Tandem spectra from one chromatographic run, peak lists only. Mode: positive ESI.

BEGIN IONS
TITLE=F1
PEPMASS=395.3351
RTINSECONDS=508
123.116 41
135.116 34
136.114 38
157.103 67
168.073 37
171.116 37
199.143 33
199.994 34
212.151 33
227.152 47
251.063 37
251.174 99
261.240 34
267.201 46
279.157 37
280.211 35
313.215 33
315.179 33
327.227 34
328.224 46
331.251 42
333.699 45
338.132 41
345.194 38
345.224 33
347.225 100
366.267 36
377.326 43
END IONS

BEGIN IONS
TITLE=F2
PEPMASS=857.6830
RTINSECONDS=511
102.093 20
149.105 23
184.072 100
221.996 30
269.130 19
275.240 19
283.176 23
351.830 18
362.921 19
390.468 19
439.301 22
442.332 20
447.901 19
464.300 20
491.415 19
521.895 18
548.293 19
559.471 22
587.162 20
602.535 21
671.489 19
673.521 18
674.589 18
721.093 19
798.593 48
799.595 29
822.402 21
857.675 52
END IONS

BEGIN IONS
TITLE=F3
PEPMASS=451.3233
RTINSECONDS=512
113.882 36
147.077 37
159.114 49
167.154 45
177.990 26
182.106 31
185.205 41
203.217 37
211.109 43
245.034 35
251.121 35
254.216 41
258.280 40
273.126 50
284.215 48
294.312 50
311.125 30
315.201 37
335.184 46
351.245 41
351.942 36
364.056 31
367.186 100
374.197 48
413.180 31
425.274 39
448.302 31
449.452 41
END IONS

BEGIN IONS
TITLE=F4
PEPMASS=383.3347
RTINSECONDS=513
95.888 45
105.070 67
119.085 88
120.930 60
123.118 43
133.101 67
143.088 52
145.099 55
147.058 49
147.113 60
157.103 100
165.123 42
175.105 49
181.990 43
183.122 62
185.137 54
199.142 78
207.174 46
211.142 61
212.145 45
213.160 47
225.164 49
258.045 46
283.246 58
306.170 43
335.096 51
347.686 43
359.233 45
END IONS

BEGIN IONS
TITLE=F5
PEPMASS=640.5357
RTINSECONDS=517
95.089 12
122.083 16
126.093 14
158.968 13
193.096 12
195.100 14
203.103 16
205.121 13
220.783 13
230.202 12
284.294 18
305.183 12
311.295 40
336.322 31
337.328 19
338.338 21
339.322 15
363.255 15
370.282 13
392.250 15
410.253 14
413.494 14
415.864 15
417.768 13
553.381 13
625.219 18
638.498 100
640.529 87
END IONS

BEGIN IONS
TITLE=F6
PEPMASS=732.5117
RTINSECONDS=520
76.889 22
93.071 24
120.013 22
124.861 18
155.112 21
179.035 19
181.995 20
184.074 92
216.059 20
221.156 18
256.275 19
257.040 23
275.181 22
279.194 19
318.300 21
339.283 21
339.322 23
392.289 19
401.285 22
409.227 26
429.229 23
616.125 20
678.475 31
679.486 28
685.420 21
729.571 19
730.607 36
732.505 100
END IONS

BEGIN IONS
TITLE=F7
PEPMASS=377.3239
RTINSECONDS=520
98.974 52
121.009 37
129.068 37
136.931 99
149.132 37
150.132 44
154.947 53
157.099 100
158.893 47
159.111 58
172.956 54
177.990 43
182.920 41
190.955 36
197.128 37
198.968 36
207.080 46
215.172 43
264.203 42
264.262 92
265.180 49
277.131 46
291.164 47
313.213 48
344.268 53
363.229 48
375.279 37
377.324 35
END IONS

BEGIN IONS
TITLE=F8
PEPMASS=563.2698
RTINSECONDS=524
46.932 25
108.066 16
119.100 16
122.066 16
123.096 17
174.093 17
178.147 22
199.152 16
221.135 20
226.953 34
259.149 25
273.159 16
285.165 21
317.224 19
319.296 17
324.191 16
340.283 15
367.247 16
477.161 16
503.246 100
504.249 52
507.224 17
507.286 16
531.243 61
532.242 30
532.340 16
532.863 19
563.268 63
END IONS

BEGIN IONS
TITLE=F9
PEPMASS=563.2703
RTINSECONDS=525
121.106 18
147.128 14
158.962 25
194.101 15
220.937 26
249.101 15
251.178 20
264.291 15
313.178 13
327.174 15
338.341 13
343.194 13
370.218 13
448.255 13
455.281 13
503.245 100
504.244 23
505.255 17
507.323 16
530.969 17
531.239 69
532.179 15
532.240 43
532.369 14
534.274 17
535.276 14
560.440 13
563.263 43
END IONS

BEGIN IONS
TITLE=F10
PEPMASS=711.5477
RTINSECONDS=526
126.027 13
141.128 13
168.076 13
175.145 15
274.248 13
325.273 19
339.286 29
384.248 14
392.293 14
424.176 14
434.292 13
455.235 17
488.928 13
538.509 17
540.499 16
554.452 32
556.501 25
558.522 100
559.530 57
568.490 13
572.540 23
574.519 48
652.441 32
654.484 52
655.482 23
655.633 14
708.540 20
711.540 13
END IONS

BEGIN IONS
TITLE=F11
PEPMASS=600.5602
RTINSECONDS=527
75.924 7
116.083 10
126.094 9
127.110 8
137.095 7
158.963 8
169.101 8
195.103 12
197.139 7
201.099 8
218.164 7
235.133 11
248.132 7
256.264 11
262.186 7
263.137 8
273.267 8
284.288 8
290.249 8
300.288 26
315.201 8
331.237 8
344.663 9
494.484 8
534.478 8
539.521 10
565.207 8
600.553 100
END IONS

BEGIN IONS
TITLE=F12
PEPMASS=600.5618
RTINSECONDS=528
121.099 6
134.108 6
157.097 6
161.092 6
183.119 6
195.101 6
223.148 6
251.177 6
256.263 10
266.286 6
276.185 6
283.260 6
292.275 7
300.286 9
313.244 6
317.231 6
329.238 16
330.238 6
330.300 6
340.239 7
377.235 6
383.239 6
385.208 6
415.171 6
463.196 6
538.516 8
597.566 8
600.557 100
END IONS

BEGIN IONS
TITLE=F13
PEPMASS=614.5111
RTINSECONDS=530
102.087 10
107.088 11
110.020 12
147.044 11
159.109 10
171.111 12
175.102 11
249.111 10
256.256 10
261.160 10
275.191 13
279.048 10
283.260 11
284.289 22
300.293 10
301.176 10
311.292 100
312.323 70
313.324 18
329.242 48
330.247 37
362.164 10
449.394 11
492.472 12
529.359 20
530.365 19
531.931 11
557.315 11
END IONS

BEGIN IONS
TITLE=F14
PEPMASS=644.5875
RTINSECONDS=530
107.045 58
119.087 64
185.094 54
203.112 53
207.065 54
216.121 53
262.264 100
268.266 62
277.154 73
288.932 53
314.248 65
323.227 54
335.224 62
347.230 74
359.233 58
359.312 52
361.253 64
379.138 73
462.854 100
474.293 53
488.353 70
489.328 56
498.478 70
499.468 62
516.478 68
538.518 84
605.401 58
642.473 54
END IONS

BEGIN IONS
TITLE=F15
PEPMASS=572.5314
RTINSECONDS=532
54.939 17
95.085 18
97.103 15
111.116 17
113.132 15
127.150 15
166.122 19
177.142 21
178.982 15
182.063 15
183.062 16
203.064 16
213.195 16
225.158 18
232.102 22
239.179 16
263.125 15
283.263 100
284.264 22
285.277 24
288.260 17
290.283 18
304.121 16
311.296 18
416.413 16
494.486 16
501.601 16
564.992 18
END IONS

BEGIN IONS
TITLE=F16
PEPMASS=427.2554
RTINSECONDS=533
125.057 26
158.965 29
164.988 29
165.981 28
179.003 100
180.977 63
181.993 33
192.976 26
194.995 44
195.995 52
196.973 40
196.997 31
197.019 29
198.987 29
210.990 53
214.983 63
215.006 25
215.064 27
223.130 30
228.186 25
229.001 39
247.059 35
263.053 38
281.072 27
298.075 26
345.180 41
363.186 31
427.254 39
END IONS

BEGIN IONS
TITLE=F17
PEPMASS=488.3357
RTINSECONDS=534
133.082 7
144.075 11
149.093 7
157.098 10
158.973 9
171.116 7
201.096 7
210.136 10
233.172 9
259.030 10
281.181 9
288.911 9
302.170 8
324.230 10
343.685 8
348.885 9
355.252 7
390.330 7
392.845 9
434.292 8
447.305 10
460.387 11
481.078 7
485.366 10
485.490 14
485.792 8
485.832 10
488.329 100
END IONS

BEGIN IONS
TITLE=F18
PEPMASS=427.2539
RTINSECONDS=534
112.112 26
124.122 36
158.964 32
164.985 42
165.988 48
177.791 30
179.000 63
179.962 27
179.999 47
180.985 64
191.106 27
194.995 42
197.012 31
213.965 28
214.984 100
229.001 27
229.998 35
247.060 31
248.072 32
255.206 30
267.085 33
279.064 42
281.070 61
282.086 32
361.199 27
363.198 37
375.217 27
407.197 26
END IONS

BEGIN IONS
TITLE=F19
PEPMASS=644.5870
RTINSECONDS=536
137.093 27
142.091 25
156.038 25
217.943 30
226.953 48
252.228 28
260.235 27
300.282 28
300.876 27
301.217 24
338.344 70
339.345 39
365.297 26
380.324 26
391.388 24
414.260 25
436.828 26
474.470 25
492.468 36
498.455 23
516.486 25
561.129 23
568.783 26
608.251 29
611.228 24
641.517 48
642.521 86
644.584 100
END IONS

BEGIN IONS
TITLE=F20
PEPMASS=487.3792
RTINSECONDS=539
195.116 50
210.125 52
216.917 60
219.104 78
222.913 62
231.272 67
237.061 65
238.920 53
266.929 50
298.108 52
307.183 100
311.325 60
330.893 98
345.242 70
348.276 80
355.258 82
355.296 55
389.391 55
392.191 88
405.345 53
419.168 57
429.257 63
447.724 67
457.337 55
481.820 68
484.475 57
485.403 52
485.823 62
END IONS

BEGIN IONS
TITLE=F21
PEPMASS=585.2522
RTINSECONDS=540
104.110 10
142.936 9
151.077 9
166.134 8
212.154 9
242.937 8
244.209 10
262.786 9
272.124 12
274.178 9
277.177 9
284.272 8
313.297 10
313.987 9
341.777 9
395.131 8
409.315 8
455.094 8
463.273 8
514.371 10
524.357 9
529.360 12
551.204 8
553.372 8
554.871 8
568.493 8
571.347 9
585.246 100
END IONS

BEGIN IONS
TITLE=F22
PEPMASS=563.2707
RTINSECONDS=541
97.105 6
111.041 5
120.094 5
157.051 6
158.961 7
162.948 6
209.088 5
226.949 7
232.114 5
253.129 9
288.922 5
299.676 5
340.217 5
448.225 6
476.214 11
477.222 7
490.230 5
502.260 8
503.245 46
504.247 25
525.177 5
535.271 100
535.337 5
536.274 39
537.279 14
561.360 6
561.405 9
563.263 52
END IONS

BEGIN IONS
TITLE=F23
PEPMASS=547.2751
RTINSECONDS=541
121.099 11
137.098 11
142.939 9
163.075 12
179.088 11
222.127 10
230.930 11
311.876 11
312.038 12
329.191 10
363.866 10
366.995 13
372.038 10
376.891 9
422.375 12
431.349 10
446.055 10
483.232 12
490.402 9
515.279 12
516.233 18
516.270 13
517.258 21
531.422 9
545.094 10
545.336 10
545.467 11
547.270 100
END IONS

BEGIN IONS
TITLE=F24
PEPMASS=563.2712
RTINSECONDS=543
95.089 11
109.100 9
143.086 11
184.075 10
184.127 11
185.135 10
206.085 13
226.950 27
235.129 9
297.171 9
305.259 9
420.240 10
449.253 9
476.216 18
503.243 57
503.290 11
504.250 22
506.252 10
520.243 9
531.236 17
535.268 100
536.274 47
536.376 9
539.776 10
540.830 9
560.121 10
561.387 12
563.265 91
END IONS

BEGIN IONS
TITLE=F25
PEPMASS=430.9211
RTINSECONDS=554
107.084 25
123.039 23
132.031 4
143.027 17
157.031 33
158.966 100
171.127 28
189.011 29
217.084 29
226.955 13
265.096 26
275.808 4
277.074 20
277.174 23
298.909 22
311.283 20
321.247 31
331.360 11
346.204 17
388.196 24
411.358 26
429.324 32
END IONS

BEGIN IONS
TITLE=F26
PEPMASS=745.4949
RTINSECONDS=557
121.105 11
158.970 10
184.073 100
193.190 10
201.034 9
226.954 12
256.278 10
300.292 9
312.329 9
335.191 9
351.214 10
353.320 10
385.199 14
403.325 10
407.149 9
493.277 11
549.486 9
561.491 9
575.528 9
590.493 14
590.536 10
609.502 14
611.514 9
692.502 10
698.478 9
741.499 13
742.492 16
745.490 57
END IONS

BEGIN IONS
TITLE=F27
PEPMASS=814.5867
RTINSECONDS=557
184.071 100
185.070 13
196.069 14
202.042 15
226.099 16
226.949 13
270.188 13
275.121 12
275.164 12
277.139 18
279.111 12
305.234 16
305.923 12
331.253 12
338.172 13
350.060 12
385.305 12
403.286 24
414.867 12
526.292 21
631.499 17
639.526 12
745.478 21
752.595 12
755.495 35
756.517 24
770.477 13
774.479 14
END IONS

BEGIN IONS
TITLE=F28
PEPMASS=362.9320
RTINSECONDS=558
82.951 32
90.978 14
135.111 24
145.101 25
157.093 16
157.126 31
158.961 100
159.164 7
171.122 19
172.109 35
184.127 21
211.144 29
225.113 26
226.962 33
233.112 39
251.184 36
252.174 18
300.293 18
301.138 27
328.705 32
335.271 18
348.284 5
361.148 25
361.181 18
361.228 42
361.281 27
END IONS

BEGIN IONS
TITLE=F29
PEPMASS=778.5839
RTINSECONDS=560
95.085 13
119.082 12
123.090 13
133.098 16
149.132 21
158.961 16
163.110 22
168.083 12
184.073 86
211.208 12
226.949 14
307.294 16
307.383 12
385.250 14
387.291 33
388.286 14
389.305 100
389.382 14
390.309 29
392.290 58
400.483 13
439.283 54
440.280 17
558.550 13
626.584 13
639.574 15
640.551 15
776.583 20
END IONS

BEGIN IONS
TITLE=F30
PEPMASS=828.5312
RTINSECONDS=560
127.898 15
139.077 16
143.822 15
184.073 100
216.923 20
271.232 16
292.299 14
301.290 20
304.138 18
306.163 14
323.897 19
338.217 14
347.219 14
365.290 16
380.239 14
390.295 14
391.290 15
393.307 17
414.235 17
440.273 21
443.312 17
520.506 14
647.509 17
757.487 15
760.532 39
762.554 18
771.490 27
828.530 14
END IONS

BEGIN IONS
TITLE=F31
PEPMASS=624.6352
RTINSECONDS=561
103.106 23
119.084 45
201.127 23
216.915 25
226.950 69
251.763 28
256.255 25
268.904 30
276.925 21
297.013 25
311.295 100
312.329 27
312.878 27
336.948 25
339.281 24
340.357 81
342.287 24
357.312 25
358.367 22
366.906 28
459.257 23
515.406 23
516.800 23
550.400 25
583.423 22
621.423 24
621.463 20
622.407 22
END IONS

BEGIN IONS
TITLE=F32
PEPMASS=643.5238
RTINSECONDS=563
97.106 27
112.061 26
126.035 27
170.129 28
172.083 24
176.082 27
222.109 21
226.948 28
250.254 23
262.252 54
267.211 24
269.195 24
281.264 23
283.254 28
306.908 32
312.318 27
322.870 25
338.351 29
339.193 21
431.283 26
431.353 28
436.860 23
489.851 23
500.482 95
518.491 100
519.494 62
546.380 23
597.391 27
END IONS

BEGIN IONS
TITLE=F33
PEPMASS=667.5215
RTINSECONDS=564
119.052 39
125.097 40
140.047 32
148.014 35
158.961 33
163.156 35
227.971 40
259.174 34
290.238 36
294.275 34
311.289 49
348.339 29
349.319 31
442.106 31
498.375 32
511.470 30
528.479 56
529.479 95
540.506 35
541.475 36
549.402 30
577.373 38
614.452 40
615.438 33
663.979 31
664.327 100
665.336 46
665.508 47
END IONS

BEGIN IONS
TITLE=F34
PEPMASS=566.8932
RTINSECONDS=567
95.087 13
105.070 11
119.087 17
133.098 13
143.089 15
158.964 26
173.139 13
181.090 12
186.010 12
204.097 15
219.025 11
224.925 13
226.790 15
226.949 100
256.265 14
257.258 11
281.238 13
283.265 19
309.275 13
317.175 11
378.662 12
458.874 11
479.854 16
518.530 15
562.336 13
564.385 11
564.607 12
565.377 11
END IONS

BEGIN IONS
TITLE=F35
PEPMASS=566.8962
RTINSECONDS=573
115.050 17
119.082 12
142.953 13
156.058 10
158.963 64
161.127 16
162.113 11
177.049 13
183.113 12
195.116 10
198.137 12
226.951 100
227.956 23
238.957 12
265.193 12
271.163 17
282.280 10
283.267 13
284.268 11
292.938 11
302.305 11
307.142 12
311.297 13
313.272 12
408.434 12
442.278 14
563.359 14
564.913 15
END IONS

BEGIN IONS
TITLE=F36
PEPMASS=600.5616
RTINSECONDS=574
109.100 31
158.835 34
158.966 31
163.110 31
226.948 44
250.150 30
257.275 38
266.211 39
306.079 37
311.296 79
312.297 37
314.274 34
315.289 32
329.173 44
329.332 39
350.264 31
362.921 31
389.211 36
445.236 36
530.083 46
531.453 36
563.926 34
582.564 36
586.844 31
597.614 31
598.548 42
598.588 66
600.557 100
END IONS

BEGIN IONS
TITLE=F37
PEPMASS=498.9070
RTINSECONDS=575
119.906 20
158.963 100
164.013 14
195.041 12
215.098 21
219.075 34
226.950 52
230.929 20
252.870 18
263.134 19
287.085 16
298.878 16
304.891 19
318.870 13
359.112 26
361.358 15
365.153 20
414.373 17
429.377 15
438.292 14
456.321 20
457.303 20
495.657 12
496.260 16
496.823 21
497.191 18
497.302 23
497.362 18
END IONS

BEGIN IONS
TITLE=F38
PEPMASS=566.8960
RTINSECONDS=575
98.111 9
99.005 8
107.123 8
119.084 8
121.101 8
123.083 10
133.103 10
156.090 7
158.964 41
160.968 8
161.006 8
161.097 8
177.092 10
184.070 9
203.146 8
226.952 100
227.954 9
230.224 8
236.115 8
237.147 8
268.263 7
284.292 7
327.227 10
361.199 7
456.321 8
518.810 9
563.317 10
564.502 8
END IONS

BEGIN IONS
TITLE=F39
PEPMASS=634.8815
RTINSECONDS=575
69.041 7
90.976 7
158.962 14
184.075 7
226.793 7
226.950 100
283.273 6
294.936 6
299.194 7
311.300 6
331.298 9
352.222 8
362.921 18
367.101 6
380.347 9
392.309 7
429.307 7
445.261 7
475.753 7
476.378 6
542.311 6
572.493 6
597.784 7
602.452 6
606.305 6
632.344 7
632.575 6
633.375 9
END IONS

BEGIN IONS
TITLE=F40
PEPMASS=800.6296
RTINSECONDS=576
119.974 15
149.098 11
149.130 12
158.968 25
164.006 20
184.072 62
185.075 19
226.949 11
226.988 15
255.979 15
260.948 11
270.080 11
270.250 12
275.217 15
305.249 12
334.132 11
343.132 11
388.294 11
403.282 15
435.350 12
445.320 12
481.345 11
624.582 12
629.587 11
797.507 31
797.560 16
798.540 12
800.619 100
END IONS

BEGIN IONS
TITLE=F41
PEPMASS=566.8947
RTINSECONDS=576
95.091 10
119.083 8
121.101 8
148.114 8
151.167 8
158.069 11
158.962 20
162.945 10
179.080 11
216.103 10
226.951 100
227.951 9
228.958 10
238.223 10
268.266 11
276.237 9
284.297 11
289.179 10
313.170 12
317.178 9
326.131 11
390.279 8
437.294 11
479.374 8
506.418 9
535.290 9
563.827 8
565.348 10
END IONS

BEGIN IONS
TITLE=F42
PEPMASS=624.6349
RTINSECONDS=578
143.081 8
155.068 6
158.965 11
159.961 6
216.927 6
226.949 10
235.093 5
256.269 6
269.244 5
274.274 5
296.305 5
311.292 35
311.343 5
312.266 6
317.167 7
321.236 6
329.217 5
340.355 33
341.359 20
359.388 8
423.762 5
447.317 5
480.442 5
491.434 6
503.375 5
577.492 6
622.533 10
624.627 100
END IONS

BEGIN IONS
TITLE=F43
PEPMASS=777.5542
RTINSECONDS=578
107.086 19
108.084 27
109.104 21
121.101 21
133.101 20
149.096 19
156.889 21
168.078 52
175.149 21
184.074 100
210.090 23
211.148 34
217.157 31
225.122 20
226.951 27
327.198 21
377.252 22
387.284 42
389.302 50
392.294 43
395.365 20
445.307 21
583.421 33
605.396 85
606.396 36
607.380 24
775.481 27
775.607 21
END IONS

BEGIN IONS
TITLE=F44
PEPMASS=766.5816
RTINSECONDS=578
59.930 18
146.982 19
163.143 20
164.003 18
184.071 49
226.950 62
293.282 43
326.218 18
358.306 21
362.925 17
364.291 18
386.239 17
389.304 100
389.366 18
390.306 33
430.909 29
564.508 18
612.576 27
624.482 19
625.564 19
626.557 19
627.537 41
628.555 18
739.660 17
762.856 20
763.549 24
764.526 22
764.573 30
END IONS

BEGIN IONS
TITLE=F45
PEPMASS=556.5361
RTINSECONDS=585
119.081 3
173.904 3
185.154 3
216.924 3
239.253 3
247.234 4
257.273 3
270.279 13
271.275 3
283.262 43
284.266 6
284.294 6
285.273 3
285.298 4
285.323 3
297.278 3
298.310 5
300.280 3
311.293 100
312.296 20
312.872 3
318.147 3
406.268 3
418.416 3
481.215 3
509.505 3
554.550 12
556.537 5
END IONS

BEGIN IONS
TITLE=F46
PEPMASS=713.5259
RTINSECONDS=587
118.058 23
120.024 23
120.968 21
164.008 30
178.020 23
184.072 19
233.225 22
242.197 20
261.286 26
313.273 21
319.185 21
325.272 44
326.287 32
378.276 19
390.233 20
414.925 23
543.510 22
558.483 29
559.468 26
559.513 19
560.507 45
564.476 39
575.499 20
648.569 55
656.464 100
657.472 48
658.496 19
710.538 24
END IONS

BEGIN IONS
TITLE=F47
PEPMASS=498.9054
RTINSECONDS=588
90.976 8
105.064 9
140.142 6
155.096 7
158.960 42
160.971 10
165.169 10
166.058 8
175.126 8
226.953 100
227.953 8
236.229 7
241.940 8
261.151 7
281.185 6
347.268 7
362.931 16
434.890 7
463.274 7
464.285 8
466.761 9
483.385 7
485.382 7
496.312 22
496.381 10
496.567 7
496.832 7
497.239 6
END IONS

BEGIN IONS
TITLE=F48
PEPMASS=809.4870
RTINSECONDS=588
81.097 10
157.091 10
158.100 10
159.106 11
161.115 8
166.063 9
174.792 8
184.073 100
185.078 10
226.951 8
264.941 9
291.232 9
376.896 8
409.212 8
469.326 13
500.354 9
612.611 9
650.759 9
702.850 8
741.491 54
742.486 25
743.519 17
746.504 10
755.501 10
790.527 12
792.550 8
806.580 12
807.528 15
END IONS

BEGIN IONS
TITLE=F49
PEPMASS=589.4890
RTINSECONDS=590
77.990 47
111.131 61
115.101 56
129.095 50
135.117 46
149.133 99
153.830 45
175.152 53
178.094 49
179.179 55
203.183 50
264.323 46
277.277 46
277.966 58
283.262 87
310.237 52
312.323 63
319.215 49
336.325 53
338.270 56
365.306 49
376.286 46
497.502 53
527.469 47
531.368 56
532.473 45
587.560 45
589.487 100
END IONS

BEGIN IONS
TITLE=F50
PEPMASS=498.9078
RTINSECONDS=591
142.891 19
155.034 24
158.964 100
159.966 24
160.961 26
182.893 16
219.064 18
226.950 69
227.951 19
230.928 13
241.269 20
289.138 28
306.178 19
312.295 15
312.330 21
313.329 17
373.079 3
378.968 15
409.312 7
416.957 6
442.291 21
457.402 19
459.331 21
462.264 20
483.359 14
END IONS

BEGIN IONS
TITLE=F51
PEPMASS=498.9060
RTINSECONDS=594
90.971 24
111.971 11
156.165 11
158.964 100
184.889 18
226.949 73
228.953 16
230.925 8
238.217 8
247.225 15
249.143 15
251.131 9
252.877 12
283.194 16
292.926 16
298.920 8
307.108 15
326.276 11
366.901 18
367.183 16
382.251 14
384.245 13
447.364 14
455.702 18
494.163 10
496.306 15
497.046 9
497.274 14
END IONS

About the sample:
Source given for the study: Bryozoan and Tunicates
Acquired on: maXis
Study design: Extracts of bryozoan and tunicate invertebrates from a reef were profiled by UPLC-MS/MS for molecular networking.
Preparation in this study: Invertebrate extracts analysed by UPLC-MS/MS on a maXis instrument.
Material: invertebrate extract (bryozoan or tunicate)
Method: UPLC-MS/MS, maXis
Dataset: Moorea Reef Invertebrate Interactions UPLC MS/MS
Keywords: SILAC, Yeast
